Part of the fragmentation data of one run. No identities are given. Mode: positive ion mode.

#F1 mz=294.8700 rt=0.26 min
abundant, 20-100% at m/z 90.9767; 158.9642; 164.9207; 190.9888; 191.9897.
less abundant, 5-20% at m/z 112.8959; 148.9256; 172.9780; 180.8953; 192.9865; 214.0050; 215.0063; 226.8914; 226.9525; 242.9507; 244.9015; 265.9661; 270.9444; 271.9461.
low abundance, 0-5% at m/z 96.9218; 150.9216; 216.0039; 243.9518; 260.9609; 266.9678; 272.9438.

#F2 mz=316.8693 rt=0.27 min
abundant, 20-100% at m/z 180.8946; 190.9889; 214.0049; 242.9507; 270.9454.
less abundant, 5-20% at m/z 172.9780; 191.9896; 218.9842; 248.8820; 265.9666; 292.9269; 293.9291; 293.9619.
low abundance, 0-5% at m/z 84.9599; 128.0193; 164.9207; 195.9942; 219.9845; 220.9815; 224.9400; 247.9564; 260.9614; 271.9462; 274.9165; 275.9185; 291.9348; 294.9261.

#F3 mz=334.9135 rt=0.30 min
abundant, 20-100% at m/z 84.9599; 90.9767; 216.9508; 218.9837; 219.9857; 220.9812; 234.9617; 258.9638.
less abundant, 5-20% at m/z 102.9704; 188.9558; 190.9538; 190.9886; 192.9865; 206.9666; 218.9500; 232.9282; 235.9616; 236.9585; 238.9559; 240.9521; 256.8956; 259.9288; 259.9647; 260.9258; 260.9608; 274.9059; 288.9208; 292.9156.

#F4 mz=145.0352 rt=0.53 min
abundant, 20-100% at m/z 84.9598; 102.9703; 122.0193.
less abundant, 5-20% at m/z 120.9809.
low abundance, 0-5% at m/z 56.9653; 97.0077; 99.0441; 100.1122; 121.9662.

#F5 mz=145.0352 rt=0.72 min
abundant, 20-100% at m/z 84.9598; 102.9703; 122.0193.
less abundant, 5-20% at m/z 120.9809.
low abundance, 0-5% at m/z 56.9652; 85.9631; 97.0077; 99.0441; 100.1120; 121.9662.

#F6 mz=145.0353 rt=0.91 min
abundant, 20-100% at m/z 84.9599; 102.9703; 122.0193.
less abundant, 5-20% at m/z 120.9809.
low abundance, 0-5% at m/z 56.9653; 85.9633; 97.0077; 99.0441; 100.1119; 121.9662.

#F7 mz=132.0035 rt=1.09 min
abundant, 20-100% at m/z 72.9374; 90.9478; 99.0034; 113.9638; 122.0194; 125.9611.
less abundant, 5-20% at m/z 71.9297; 86.0965; 88.0044; 88.0232; 89.0022; 89.9401; 90.9033; 97.0087; 107.9504; 108.9584; 114.0916.
low abundance, 0-5% at m/z 56.9653; 84.9598; 87.0041; 97.0286; 98.0073; 115.9641.

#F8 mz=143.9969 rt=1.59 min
abundant, 20-100% at m/z 84.9599; 102.9704; 122.0194.
less abundant, 5-20% at m/z 79.0181; 88.0233; 120.9810.
low abundance, 0-5% at m/z 56.9653; 70.0130; 97.0078; 120.0237.

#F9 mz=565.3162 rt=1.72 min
abundant, 20-100% at m/z 102.0914; 302.1967; 485.3583; 565.3181.
less abundant, 5-20% at m/z 184.1701; 467.3474.
low abundance, 0-5% at m/z 52.0069; 56.9502; 84.0809; 103.0953; 123.1171; 170.1771; 210.2384; 288.7315; 365.6872; 399.2574.

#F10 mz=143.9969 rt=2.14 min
abundant, 20-100% at m/z 79.0181; 84.9599; 88.0233; 102.9704; 122.0194.
less abundant, 5-20% at m/z 56.9653; 70.0129; 120.0237; 120.9809; 121.9663.
low abundance, 0-5% at m/z 85.0398; 97.0077; 100.1121.

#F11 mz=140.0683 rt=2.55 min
abundant, 20-100% at m/z 56.9653; 74.0968; 140.0684.
less abundant, 5-20% at m/z 97.9915; 111.9684; 114.0889; 116.9648; 116.9737.
low abundance, 0-5% at m/z 58.0658; 70.9422; 95.0855; 98.9843; 99.0555; 99.0916; 113.9642; 116.0018.

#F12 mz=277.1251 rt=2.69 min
abundant, 20-100% at m/z 227.1434; 277.1223.
less abundant, 5-20% at m/z 133.0650; 145.0647; 159.0807; 171.1253; 201.1280; 213.9237; 215.1441; 235.1706.
low abundance, 0-5% at m/z 58.0656; 65.9326; 159.8237; 169.1576; 171.0800; 185.0947; 187.1121; 242.1535; 242.2104.

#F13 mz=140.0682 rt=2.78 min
abundant, 20-100% at m/z 56.9653; 74.0967; 140.0683.
less abundant, 5-20% at m/z 98.9843; 111.9684; 116.9660; 116.9734.
low abundance, 0-5% at m/z 95.0854; 97.0648; 97.9913; 99.0917; 114.0889; 116.0019.

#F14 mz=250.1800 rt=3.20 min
abundant, 20-100% at m/z 250.1782.
less abundant, 5-20% at m/z 232.0916; 233.0953.
low abundance, 0-5% at m/z 58.0087; 80.9480; 161.8869; 162.0429; 233.0451; 234.0529; 247.2603.

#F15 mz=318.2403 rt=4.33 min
abundant, 20-100% at m/z 318.2407.
low abundance, 0-5% at m/z 53.9424; 80.9481; 273.2209.

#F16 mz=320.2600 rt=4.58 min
abundant, 20-100% at m/z 320.2559.
less abundant, 5-20% at m/z 109.1015.
low abundance, 0-5% at m/z 110.0393; 119.0858; 159.1171.

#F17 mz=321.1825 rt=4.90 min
abundant, 20-100% at m/z 321.1832.
less abundant, 5-20% at m/z 274.8552.
low abundance, 0-5% at m/z 80.9483; 89.0601; 149.1320; 184.8899; 238.2791.

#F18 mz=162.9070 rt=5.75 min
abundant, 20-100% at m/z 121.0162; 139.0267.
less abundant, 5-20% at m/z 121.0756; 122.0711.
low abundance, 0-5% at m/z 73.0647; 90.9766; 94.1005; 95.0599; 97.9998; 113.9634; 116.9551; 121.9999; 123.0789; 140.0297; 140.0811.

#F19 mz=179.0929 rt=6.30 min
abundant, 20-100% at m/z 116.9719; 139.9879.
less abundant, 5-20% at m/z 98.9613; 140.9959; 164.0819.
low abundance, 0-5% at m/z 57.9353; 117.9806; 125.9724; 139.0979; 148.9620.

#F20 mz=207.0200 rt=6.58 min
abundant, 20-100% at m/z 115.9642; 124.0869; 133.9748; 165.1137; 166.0980.
less abundant, 5-20% at m/z 83.0605; 148.0870; 149.0712; 156.9912; 165.9909; 184.0014.
low abundance, 0-5% at m/z 73.0652; 84.0447; 116.9723.

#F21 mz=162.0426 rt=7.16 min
abundant, 20-100% at m/z 121.0163; 139.0268; 162.0428.
less abundant, 5-20% at m/z 122.0712.
low abundance, 0-5% at m/z 98.0002; 121.0760; 122.0841.

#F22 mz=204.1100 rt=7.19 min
abundant, 20-100% at m/z 162.0428; 204.1135.
less abundant, 5-20% at m/z 121.0164; 126.0552; 138.0548; 139.0268; 162.1030; 163.0982; 187.0984.
low abundance, 0-5% at m/z 89.1165; 90.9769; 121.0760; 130.1311; 162.9074; 163.0480; 188.0822.

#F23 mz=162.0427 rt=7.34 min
abundant, 20-100% at m/z 121.0162; 139.0268; 162.0428.
less abundant, 5-20% at m/z 90.9767; 122.0713; 122.0837.
low abundance, 0-5% at m/z 97.9999; 121.0761; 122.0003; 140.0816.

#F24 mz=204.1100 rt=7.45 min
abundant, 20-100% at m/z 90.9768; 139.0269; 162.0428; 204.1135.
less abundant, 5-20% at m/z 64.9777; 121.0160; 121.0764; 122.0717; 138.0548; 162.1029; 162.9071; 162.9981; 163.0857; 163.0980; 178.8262; 186.1034; 187.0987.
low abundance, 0-5% at m/z 69.0872.

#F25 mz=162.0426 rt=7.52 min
abundant, 20-100% at m/z 121.0163; 139.0268; 162.0428.
less abundant, 5-20% at m/z 90.9768; 122.0710; 122.0835.
low abundance, 0-5% at m/z 97.9999; 102.1210; 121.0759; 121.9999; 135.0913; 140.0294; 140.0813; 147.0792.

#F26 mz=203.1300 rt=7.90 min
abundant, 20-100% at m/z 90.9768; 162.0428; 162.1036; 203.1319.
less abundant, 5-20% at m/z 91.9880; 107.9727; 162.9076; 162.9980; 163.0861; 175.1227; 181.0038; 186.1032.
low abundance, 0-5% at m/z 55.0395; 68.9144.

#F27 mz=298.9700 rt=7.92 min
abundant, 20-100% at m/z 90.9768; 162.9980; 184.8892.
less abundant, 5-20% at m/z 230.9855.
low abundance, 0-5% at m/z 135.0030.

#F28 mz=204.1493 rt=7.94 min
abundant, 20-100% at m/z 90.9770; 162.0431; 162.1029; 204.1509.
less abundant, 5-20% at m/z 64.9780; 121.9664; 122.0722; 139.0266; 162.9070; 162.9983; 163.0861; 163.0980; 164.0819; 186.1031.
low abundance, 0-5% at m/z 50.8963.

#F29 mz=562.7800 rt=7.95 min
abundant, 20-100% at m/z 90.9767; 158.9643.
less abundant, 5-20% at m/z 226.9515.
low abundance, 0-5% at m/z 261.2271; 411.4237; 509.4619; 514.2188; 537.6774.

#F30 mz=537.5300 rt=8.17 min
abundant, 20-100% at m/z 281.2950; 282.2788; 299.3046.
less abundant, 5-20% at m/z 80.9485; 283.2821.
low abundance, 0-5% at m/z 447.9613.

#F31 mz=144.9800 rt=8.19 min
abundant, 20-100% at m/z 121.9662.
less abundant, 5-20% at m/z 59.0608; 62.9294; 103.9556.
low abundance, 0-5% at m/z 144.9822.

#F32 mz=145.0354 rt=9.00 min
abundant, 20-100% at m/z 84.9599; 102.9704; 122.0194.
less abundant, 5-20% at m/z 120.9810; 121.9663.
low abundance, 0-5% at m/z 56.9653; 85.0286; 85.9633; 97.0077; 99.0442; 100.1122; 116.9723; 118.9676; 126.9724.

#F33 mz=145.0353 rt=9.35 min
abundant, 20-100% at m/z 84.9599; 102.9704; 122.0194.
less abundant, 5-20% at m/z 120.9810; 121.9664.
low abundance, 0-5% at m/z 56.9653; 85.9633; 97.0078; 99.0443.

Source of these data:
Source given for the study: environmental samples
MS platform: Q Exactive
Study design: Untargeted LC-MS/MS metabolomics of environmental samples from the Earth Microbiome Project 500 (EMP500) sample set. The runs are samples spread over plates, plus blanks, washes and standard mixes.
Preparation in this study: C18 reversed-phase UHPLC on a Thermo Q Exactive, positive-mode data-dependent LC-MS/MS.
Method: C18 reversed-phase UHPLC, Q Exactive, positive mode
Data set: EMP 500 Metabolomics
Accession: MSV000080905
